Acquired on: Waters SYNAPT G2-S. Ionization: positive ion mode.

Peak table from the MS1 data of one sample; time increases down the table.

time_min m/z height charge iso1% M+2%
1.11 111.056 1.9e3 - - -
1.11 227.139 1.8e3 - - -
1.11 349.139 1.5e3 - - -
1.11 230.081 1.2e3 - - -
1.11 211.107 1.1e3 - - -
1.11 267.077 8.6e2 - - -
1.11 332.113 8.4e2 - - -
1.19 184.097 1.7e3 - - -
1.19 256.093 1.3e3 - - -
1.19 156.065 1.3e3 - - -
1.19 113.964 9.8e2 - - -
1.19 169.049 7.2e2 - - -
1.19 208.062 5.6e2 - - -
1.19 331.128 5.6e2 - - -
1.19 271.108 5.4e2 - - -
1.24 149.071 1.4e3 - - -
1.24 197.055 1.3e3 - - -
1.24 287.100 7.0e2 - - -
1.24 164.107 6.4e2 - - -
1.24 159.957 4.6e2 - - -
1.24 198.058 4.5e2 - - -
1.32 229.032 1.2e3 - - -
1.32 311.123 9.9e2 - - -
1.32 379.084 8.6e2 - - -
1.32 156.138 8.5e2 - - -
1.32 237.086 7.9e2 - - -
1.32 182.046 7.5e2 - - -
1.32 365.043 4.5e2 - - -
1.32 141.959 3.3e2 - - -
1.38 297.999 1.7e3 - - -
1.38 538.948 1.1e3 - - -
1.38 218.043 9.9e2 - - -
1.38 529.995 9.9e2 - - -
1.38 104.071 9.8e2 - - -
1.38 200.985 9.7e2 - - -
1.38 215.102 8.0e2 - - -
1.38 249.019 6.0e2 - - -
1.38 164.987 6.0e2 - - -
1.38 125.059 5.5e2 - - -
1.38 418.046 5.4e2 - - -
